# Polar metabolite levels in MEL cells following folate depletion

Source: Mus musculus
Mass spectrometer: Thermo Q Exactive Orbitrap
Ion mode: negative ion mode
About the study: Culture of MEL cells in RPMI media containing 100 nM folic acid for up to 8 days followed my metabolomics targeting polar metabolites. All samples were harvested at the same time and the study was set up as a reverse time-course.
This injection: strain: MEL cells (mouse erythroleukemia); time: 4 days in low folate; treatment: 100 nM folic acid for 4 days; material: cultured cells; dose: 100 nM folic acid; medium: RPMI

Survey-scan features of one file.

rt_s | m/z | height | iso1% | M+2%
899 | 94.993 | 3.3e5 | - | -
899 | 505.991 | 3.2e4 | - | -
899 | 236.954 | 3.1e4 | - | -
901 | 134.048 | 6.4e4 | - | -
902 | 110.025 | 2.8e5 | - | -
902 | 298.915 | 6.9e4 | - | -
904 | 112.938 | 4.6e4 | - | -
905 | 147.067 | 2.5e4 | - | -
911 | 90.972 | 3.7e5 | - | -
911 | 94.993 | 3.3e5 | - | -
911 | 110.025 | 2.5e5 | - | -
919 | 94.993 | 3.4e5 | - | -
920 | 110.025 | 2.7e5 | - | -
922 | 96.970 | 4.0e5 | - | -
926 | 238.893 | 7.4e4 | - | -
929 | 110.025 | 2.7e5 | - | -
929 | 99.009 | 2.1e5 | - | -
931 | 96.978 | 1.2e5 | - | -
934 | 99.009 | 2.2e5 | - | -
934 | 134.048 | 6.0e4 | - | -
935 | 318.859 | 4.1e4 | - | -
935 | 125.901 | 2.8e4 | - | -
940 | 89.025 | 5.5e5 | - | -
940 | 134.048 | 4.6e4 | - | -
941 | 90.972 | 3.6e5 | - | -
943 | 110.025 | 2.6e5 | - | -
943 | 96.978 | 1.2e5 | - | -
944 | 125.900 | 2.8e4 | - | -
946 | 94.993 | 4.0e5 | - | -
946 | 90.972 | 3.6e5 | - | -
951 | 96.970 | 3.8e5 | - | -
951 | 96.978 | 1.2e5 | - | -
952 | 101.025 | 3.5e5 | - | -
952 | 110.025 | 3.1e5 | - | -
955 | 112.936 | 7.1e4 | - | -
957 | 111.009 | 3.1e5 | - | -
957 | 125.900 | 2.9e4 | - | -
964 | 105.020 | 1.9e5 | - | -
969 | 110.025 | 2.7e5 | - | -
969 | 105.020 | 1.9e5 | - | -
970 | 134.048 | 5.6e4 | - | -
973 | 84.009 | 4.6e5 | - | -
973 | 96.978 | 1.3e5 | - | -
979 | 84.009 | 4.2e5 | - | -
984 | 110.025 | 2.9e5 | - | -
984 | 134.048 | 5.8e4 | - | -
988 | 116.929 | 3.7e5 | - | -
993 | 111.009 | 2.8e5 | - | -
993 | 117.020 | 2.6e5 | - | -
994 | 101.025 | 3.7e5 | - | -
994 | 96.970 | 3.6e5 | - | -
994 | 110.025 | 2.8e5 | - | -
994 | 95.980 | 1.8e5 | - | -
994 | 88.041 | 1.3e5 | - | -
997 | 116.929 | 3.4e5 | - | -
999 | 90.972 | 3.4e5 | - | -
1002 | 120.973 | 2.0e5 | - | -
1008 | 110.025 | 3.0e5 | - | -
1008 | 105.020 | 2.2e5 | - | -
1008 | 238.889 | 2.5e4 | - | -
1009 | 111.009 | 2.7e5 | - | -
1011 | 96.978 | 1.1e5 | - | -
1012 | 273.884 | 5.4e4 | - | -
1012 | 392.865 | 3.3e4 | - | -
1015 | 350.862 | 3.8e4 | - | -
1017 | 96.970 | 3.3e5 | - | -
1017 | 117.020 | 2.7e5 | - | -
1017 | 99.009 | 1.8e5 | - | -
1017 | 134.047 | 4.0e4 | - | -
1021 | 99.009 | 1.7e5 | - | -
1025 | 84.009 | 5.2e5 | - | -
1026 | 90.972 | 3.2e5 | - | -
1028 | 110.025 | 2.8e5 | - | -
1028 | 120.973 | 2.2e5 | - | -
1028 | 406.904 | 1.2e5 | - | -
1029 | 169.992 | 2.6e4 | - | -
1032 | 96.978 | 1.2e5 | - | -
1032 | 192.912 | 4.6e4 | - | -
1034 | 95.980 | 1.6e5 | - | -
1035 | 90.972 | 3.3e5 | - | -
1037 | 129.020 | 5.3e5 | - | -
1038 | 111.009 | 3.0e5 | - | -
1043 | 110.025 | 2.8e5 | - | -
1043 | 88.041 | 1.1e5 | - | -
1044 | 96.978 | 1.1e5 | - | -
1046 | 90.972 | 3.4e5 | - | -
1046 | 407.904 | 2.7e4 | - | -
1049 | 120.973 | 2.4e5 | - | -
1050 | 84.009 | 4.8e5 | - | -
1053 | 414.847 | 2.8e4 | - | -
1055 | 122.968 | 1.6e5 | - | -
1055 | 332.898 | 4.6e4 | - | -
1056 | 110.025 | 2.8e5 | - | -
1056 | 117.020 | 2.7e5 | - | -
1056 | 329.926 | 3.6e4 | - | -
1058 | 129.020 | 5.2e5 | - | -
1058 | 96.970 | 3.4e5 | - | -
1058 | 99.009 | 1.9e5 | - | -
1062 | 127.052 | 3.3e4 | - | -
1064 | 90.972 | 3.3e5 | - | -
1064 | 134.048 | 5.1e4 | - | -
1065 | 250.948 | 2.2e5 | - | -
1067 | 328.926 | 2.0e5 | - | -
1068 | 120.973 | 2.5e5 | - | -
1070 | 95.980 | 1.7e5 | - | -
1074 | 99.009 | 1.6e5 | - | -
1074 | 94.984 | 2.4e4 | - | -
1076 | 129.020 | 5.3e5 | - | -
1076 | 87.009 | 1.1e5 | - | -
1076 | 134.048 | 5.0e4 | - | -
1079 | 154.960 | 9.3e4 | - | -
1079 | 330.923 | 2.5e4 | - | -
1080 | 90.972 | 3.3e5 | - | -
1080 | 254.920 | 1.1e5 | - | -
1082 | 120.973 | 2.5e5 | - | -
1082 | 134.048 | 4.8e4 | - | -
1082 | 251.948 | 2.6e4 | - | -
1086 | 116.929 | 4.9e5 | - | -
1086 | 90.972 | 3.1e5 | - | -
1086 | 122.968 | 2.0e5 | - | -
1086 | 95.980 | 1.6e5 | - | -
1086 | 112.936 | 8.2e4 | - | -
1086 | 117.929 | 5.5e4 | - | -
1088 | 120.973 | 2.9e5 | - | -
1088 | 354.880 | 7.0e4 | - | -
1088 | 114.934 | 2.5e4 | - | -
1092 | 122.968 | 2.0e5 | - | -
1092 | 99.009 | 1.6e5 | - | -
1094 | 114.952 | 7.2e4 | - | -
1094 | 276.902 | 3.7e4 | - | -
1097 | 129.020 | 4.7e5 | - | -
1097 | 110.025 | 3.0e5 | - | -
1097 | 105.020 | 2.2e5 | - | -
1097 | 98.967 | 1.0e5 | - | -
1097 | 314.887 | 9.0e4 | - | -
1100 | 90.972 | 3.0e5 | - | -
1102 | 130.088 | 1.3e5 | - | -
1102 | 134.048 | 4.8e4 | - | -
1105 | 95.980 | 1.6e5 | - | -
1106 | 172.971 | 3.2e5 | - | -
1106 | 160.911 | 6.5e4 | - | -
1106 | 158.909 | 6.4e4 | - | -
1106 | 157.910 | 4.5e4 | - | -
1106 | 336.869 | 3.4e4 | - | -
1106 | 460.845 | 2.6e4 | - | -
1108 | 90.971 | 2.7e5 | - | -
1109 | 156.909 | 1.8e5 | - | -
1109 | 232.938 | 2.4e4 | - | -
1111 | 116.929 | 4.0e5 | - | -
1111 | 154.973 | 3.0e4 | - | -
1115 | 376.862 | 6.0e4 | - | -
1115 | 316.895 | 3.8e4 | - | -
1115 | 118.009 | 2.9e4 | - | -
1115 | 482.827 | 2.5e4 | - | -
1117 | 146.966 | 3.4e5 | - | -
1117 | 116.960 | 1.0e5 | - | -
1118 | 388.866 | 3.3e4 | - | -
1118 | 382.867 | 2.4e4 | - | -
1120 | 441.848 | 2.7e4 | - | -
1120 | 391.868 | 2.6e4 | - | -
1120 | 424.854 | 2.5e4 | - | -
1121 | 194.953 | 8.4e4 | - | -
1121 | 338.886 | 3.3e4 | - | -
1123 | 100.981 | 5.3e4 | - | -
1123 | 139.052 | 4.1e4 | - | -
1123 | 556.809 | 4.0e4 | - | -
1123 | 523.822 | 3.8e4 | - | -
1123 | 503.825 | 3.5e4 | - | -
1123 | 384.878 | 3.4e4 | - | -
1123 | 140.036 | 3.3e4 | - | -
1124 | 111.009 | 3.5e5 | - | -
1124 | 96.970 | 3.1e5 | - | -
1124 | 156.944 | 2.7e5 | - | -
1124 | 99.009 | 1.7e5 | - | -
1124 | 136.041 | 1.4e5 | - | -
1124 | 123.057 | 6.9e4 | - | -
1124 | 135.046 | 4.6e4 | - | -
1124 | 878.714 | 4.5e4 | - | -
1124 | 629.789 | 4.2e4 | - | -
1124 | 673.771 | 4.0e4 | - | -
1124 | 735.754 | 3.9e4 | - | -
1124 | 662.774 | 3.7e4 | - | -
1124 | 693.766 | 3.6e4 | - | -
1126 | 101.025 | 3.8e5 | - | -
1126 | 110.025 | 3.5e5 | - | -
1126 | 134.986 | 2.0e5 | - | -
1126 | 88.004 | 1.1e5 | - | -
1126 | 160.965 | 8.0e4 | - | -
1126 | 178.976 | 7.2e4 | - | -
1126 | 894.706 | 4.9e4 | - | -
1126 | 768.739 | 3.1e4 | - | -
1127 | 140.966 | 1.3e5 | - | -
1127 | 101.981 | 8.7e4 | - | -
1127 | 874.706 | 3.8e4 | - | -
1127 | 158.945 | 3.4e4 | - | -
1127 | 732.430 | 3.3e4 | - | -
1127 | 179.057 | 2.8e4 | - | -
1128 | 204.914 | 1.4e5 | - | -
1128 | 138.942 | 1.0e5 | - | -
1128 | 958.687 | 5.3e4 | - | -
1128 | 86.025 | 3.9e4 | - | -
1128 | 118.952 | 3.2e4 | - | -
1128 | 194.940 | 2.6e4 | - | -
1130 | 128.036 | 5.1e5 | - | -
1130 | 124.041 | 1.5e5 | - | -
1130 | 114.056 | 1.0e5 | - | -
1130 | 151.052 | 5.1e4 | - | -
1131 | 180.958 | 1.3e5 | - | -
1131 | 310.878 | 8.9e4 | - | -
1131 | 112.041 | 7.8e4 | - | -
1131 | 113.036 | 6.3e4 | - | -
1133 | 122.963 | 3.5e5 | - | -
1133 | 232.925 | 1.2e5 | - | -
1133 | 80.965 | 1.1e5 | - | -
1133 | 350.872 | 8.1e4 | - | -
1133 | 418.867 | 5.2e4 | - | -
1134 | 246.899 | 2.1e5 | - | -
1134 | 352.896 | 1.1e5 | - | -
1134 | 246.930 | 1.1e5 | - | -
1136 | 266.930 | 4.0e5 | - | -
1136 | 478.859 | 2.5e5 | - | -
1136 | 331.895 | 1.4e5 | - | -
1136 | 591.805 | 1.0e5 | - | -
1137 | 188.853 | 1.5e5 | - | -
1137 | 409.868 | 1.4e5 | - | -
1137 | 150.963 | 1.0e5 | - | -
1138 | 315.403 | 3.9e5 | - | -
1138 | 124.002 | 2.3e5 | - | -
1138 | 228.958 | 1.9e5 | - | -
1138 | 364.875 | 1.9e5 | - | -
1138 | 248.896 | 8.4e4 | - | -
1140 | 228.943 | 5.3e5 | - | -
1140 | 167.961 | 4.3e5 | - | -
1140 | 372.895 | 3.7e5 | - | -
1140 | 334.918 | 3.3e5 | - | -
1140 | 558.819 | 2.8e5 | - | -
1140 | 211.953 | 2.6e5 | - | -
1140 | 185.972 | 2.5e5 | - | -
1140 | 356.886 | 2.2e5 | - | -
1140 | 644.788 | 2.2e5 | - | -
1140 | 146.980 | 2.0e5 | - | -
1140 | 454.854 | 1.8e5 | - | -
1140 | 951.695 | 1.7e5 | - | -
1140 | 852.725 | 1.6e5 | - | -
1140 | 332.902 | 1.5e5 | - | -
1140 | 162.968 | 1.5e5 | - | -
1140 | 359.893 | 1.5e5 | - | -
1140 | 82.973 | 1.4e5 | - | -
1140 | 122.932 | 1.4e5 | - | -
1140 | 491.598 | 1.2e5 | - | -
1140 | 205.975 | 9.8e4 | - | -
1140 | 100.959 | 8.1e4 | - | -
1141 | 697.110 | 4.2e5 | - | -
1141 | 719.434 | 2.5e5 | - | -
1141 | 344.879 | 2.3e5 | - | -
1141 | 311.892 | 2.3e5 | - | -
1141 | 334.914 | 2.2e5 | - | -
1141 | 717.767 | 2.1e5 | - | -
1141 | 450.843 | 1.8e5 | - | -
1141 | 189.025 | 1.8e5 | - | -
1141 | 70.312 | 1.5e5 | - | -
1141 | 116.963 | 1.1e5 | - | -
1141 | 73.727 | 8.7e4 | - | -
1143 | 845.731 | 4.2e5 | - | -
1143 | 388.889 | 4.1e5 | - | -
1143 | 873.719 | 3.7e5 | - | -
1143 | 100.982 | 3.0e5 | - | -
1143 | 909.040 | 3.0e5 | - | -
1143 | 944.362 | 2.8e5 | - | -
1143 | 966.352 | 2.6e5 | - | -
1143 | 485.855 | 2.0e5 | - | -
1144 | 122.963 | 5.4e5 | - | -
1144 | 182.989 | 5.0e5 | - | -
1144 | 683.779 | 4.9e5 | 72 | -
1144 | 122.972 | 4.6e5 | - | -
1144 | 838.398 | 4.1e5 | - | -
1144 | 984.181 | 3.7e5 | 65 | -
1144 | 620.816 | 3.0e5 | - | -
1144 | 296.920 | 2.7e5 | - | -
1144 | 591.805 | 2.3e5 | - | -
1144 | 123.004 | 2.0e5 | - | -
1144 | 96.978 | 1.8e5 | - | -
1144 | 122.923 | 1.7e5 | - | -
1144 | 188.854 | 1.7e5 | - | -
1144 | 527.832 | 1.5e5 | - | -
1144 | 352.863 | 1.5e5 | - | -
1146 | 878.217 | 5.0e5 | 64 | -
1146 | 165.974 | 4.4e5 | - | -
1146 | 386.882 | 4.0e5 | - | -
1146 | 419.868 | 3.3e5 | - | -
1146 | 420.866 | 2.9e5 | - | -
1146 | 590.817 | 2.5e5 | - | -
1146 | 601.806 | 2.1e5 | - | -
1146 | 268.933 | 1.8e5 | - | -
1146 | 286.891 | 1.5e5 | - | -
1146 | 377.911 | 1.1e5 | - | -
1147 | 931.198 | 4.3e5 | 174 | -
1147 | 895.710 | 3.9e5 | 109 | -
1147 | 99.007 | 3.4e5 | - | -
1147 | 874.053 | 3.1e5 | - | -
1147 | 768.088 | 2.9e5 | - | -
1147 | 951.196 | 2.7e5 | - | -
1147 | 366.886 | 2.6e5 | - | -
1147 | 383.891 | 2.4e5 | - | -
1147 | 384.877 | 2.3e5 | - | -
1147 | 538.821 | 2.2e5 | - | -
1147 | 894.709 | 1.8e5 | - | -
1147 | 82.087 | 1.8e5 | - | -
1147 | 782.082 | 1.2e5 | - | -
1148 | 860.389 | 5.5e5 | - | -
1148 | 719.100 | 4.7e5 | - | -
1148 | 979.348 | 4.7e5 | - | -
1148 | 102.990 | 4.6e5 | - | -
1148 | 825.064 | 4.4e5 | 92 | -
1148 | 91.640 | 4.3e5 | - | -
1148 | 754.757 | 4.0e5 | - | -
1148 | 661.452 | 3.9e5 | - | -
1148 | 790.078 | 3.7e5 | - | -
1148 | 505.836 | 3.6e5 | - | -
1148 | 803.410 | 3.5e5 | - | -
1148 | 91.638 | 3.5e5 | - | -
1148 | 931.029 | 2.9e5 | - | -
1148 | 779.765 | 2.9e5 | - | -
1148 | 205.966 | 2.8e5 | - | -
1148 | 452.854 | 2.7e5 | - | -
1148 | 438.867 | 2.7e5 | - | -
1148 | 838.732 | 2.7e5 | - | -
1148 | 73.978 | 2.6e5 | - | -
1148 | 95.980 | 2.5e5 | - | -
1148 | 817.404 | 2.5e5 | - | -
1148 | 600.818 | 2.4e5 | - | -
1148 | 79.864 | 2.4e5 | - | -
1148 | 673.800 | 2.4e5 | - | -
1148 | 103.414 | 2.4e5 | - | -
1148 | 726.782 | 1.9e5 | - | -
1148 | 103.412 | 1.9e5 | - | -
1148 | 82.086 | 1.7e5 | - | -
1148 | 73.977 | 1.7e5 | - | -
1148 | 746.755 | 1.5e5 | - | -
1148 | 244.964 | 1.5e5 | - | -
1148 | 472.850 | 1.5e5 | - | -
1148 | 85.751 | 1.4e5 | - | -
1148 | 76.199 | 1.3e5 | - | -
1148 | 93.861 | 1.3e5 | - | -
1150 | 335.399 | 5.4e5 | - | -
1150 | 845.232 | 5.1e5 | - | -
1150 | 190.955 | 3.7e5 | - | -
1150 | 522.865 | 3.4e5 | - | -
1150 | 706.786 | 3.3e5 | - | -
1150 | 588.837 | 3.2e5 | - | -
1150 | 904.205 | 3.2e5 | - | -
1150 | 79.865 | 3.1e5 | - | -
1150 | 183.984 | 2.8e5 | - | -
1150 | 168.962 | 2.5e5 | - | -
1150 | 291.896 | 2.4e5 | - | -
1150 | 70.313 | 2.4e5 | - | -
1150 | 261.918 | 2.3e5 | - | -
1150 | 707.774 | 2.3e5 | - | -
1150 | 626.132 | 2.2e5 | - | -
1150 | 76.200 | 2.1e5 | - | -
1150 | 399.872 | 2.0e5 | - | -
1150 | 940.694 | 2.0e5 | - | -
1150 | 186.973 | 1.7e5 | - | -
1150 | 402.886 | 1.7e5 | - | -
1150 | 87.973 | 1.7e5 | - | -
1150 | 85.752 | 1.6e5 | - | -
1150 | 87.974 | 1.5e5 | - | -
1150 | 812.750 | 1.5e5 | - | -
1150 | 100.219 | 1.5e5 | - | -
1150 | 93.860 | 1.3e5 | - | -
1150 | 83.726 | 1.1e5 | - | -
1151 | 803.074 | 5.6e5 | - | -
1151 | 378.887 | 4.3e5 | - | -
1151 | 389.879 | 4.2e5 | - | -
1151 | 732.431 | 4.1e5 | 80 | -
1151 | 860.722 | 3.9e5 | - | -
1151 | 294.887 | 3.8e5 | - | -
1151 | 866.724 | 3.1e5 | - | -
1151 | 188.928 | 2.9e5 | - | -
1151 | 489.855 | 2.8e5 | - | -
1151 | 909.372 | 2.7e5 | - | -
1151 | 180.927 | 2.4e5 | - | -
1151 | 189.009 | 2.2e5 | - | -
1151 | 931.363 | 2.1e5 | - | -
1151 | 293.920 | 2.0e5 | - | -
1151 | 354.893 | 2.0e5 | - | -
1151 | 362.892 | 2.0e5 | - | -
1151 | 123.013 | 1.7e5 | - | -
1151 | 122.931 | 1.6e5 | - | -
1151 | 101.019 | 1.3e5 | - | -
1151 | 250.940 | 1.2e5 | - | -
1151 | 101.981 | 1.1e5 | - | -
1151 | 667.286 | 1.1e5 | - | -
1151 | 335.060 | 1.1e5 | - | -
1153 | 246.943 | 5.0e5 | - | -
1153 | 228.923 | 4.9e5 | - | -
1153 | 207.954 | 4.2e5 | - | -
1153 | 134.973 | 3.5e5 | - | -
1153 | 356.905 | 3.5e5 | - | -
1153 | 454.353 | 2.7e5 | 78 | -
